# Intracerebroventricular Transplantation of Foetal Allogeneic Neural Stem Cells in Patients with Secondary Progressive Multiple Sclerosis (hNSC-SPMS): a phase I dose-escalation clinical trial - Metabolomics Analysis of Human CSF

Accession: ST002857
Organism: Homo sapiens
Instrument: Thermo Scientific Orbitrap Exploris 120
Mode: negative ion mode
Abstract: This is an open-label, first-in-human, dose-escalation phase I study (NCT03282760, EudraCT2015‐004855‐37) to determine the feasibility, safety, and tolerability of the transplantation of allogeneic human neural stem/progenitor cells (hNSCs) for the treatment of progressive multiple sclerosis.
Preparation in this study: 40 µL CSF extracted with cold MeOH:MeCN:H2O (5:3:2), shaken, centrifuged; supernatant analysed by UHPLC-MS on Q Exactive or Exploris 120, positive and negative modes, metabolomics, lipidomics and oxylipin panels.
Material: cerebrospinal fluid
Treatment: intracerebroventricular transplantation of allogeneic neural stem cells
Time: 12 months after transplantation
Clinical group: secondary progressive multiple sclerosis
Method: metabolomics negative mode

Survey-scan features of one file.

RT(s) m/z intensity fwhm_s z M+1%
173 163.0401 2.1e5 3 - -
173 594.3751 1.1e5 5 - -
173 534.4094 1.2e6 4 1 14
173 533.3518 7.2e5 3 - -
173 449.2576 6.9e5 2 1 26
173 701.5944 6.4e5 1 1 50
173 585.5103 5.0e5 3 - -
173 804.1065 4.8e5 1 1 80
173 583.4945 4.3e5 1 - -
173 613.5414 3.9e5 2 - -
173 803.6625 3.6e5 2 - -
173 845.6176 2.6e5 2 - -
173 474.3882 2.4e5 2 - -
173 846.6210 2.3e5 2 - -
173 533.3334 2.0e5 2 - -
173 614.0764 1.8e5 4 - -
173 449.2944 1.3e5 8 - -
173 309.1742 1.1e5 5 - -
173 159.0663 1.1e5 2 - -
173 956.1216 9.7e4 5 - -
174 377.2813 5.3e5 2 - -
174 121.0296 1.1e5 4 - -
174 627.5203 5.5e5 2 1 44
174 473.3849 1.1e6 2 - -
174 701.5216 1.0e6 2 1 40
174 392.2990 9.4e5 2 - -
174 609.5100 4.9e5 2 1 34
174 701.5029 3.8e5 2 - -
174 537.0778 3.3e5 1 - -
174 804.6654 2.4e5 2 - -
174 557.4787 2.2e5 2 - -
174 660.5676 2.1e5 2 - -
174 641.5730 2.1e5 2 - -
174 614.5443 2.0e5 2 - -
174 538.0774 1.9e5 2 - -
174 642.5762 1.6e5 1 - -
174 551.3625 1.4e5 3 - -
174 277.1844 1.3e5 5 - -
175 613.0755 3.9e5 1 - -
175 534.3541 2.4e5 1 - -
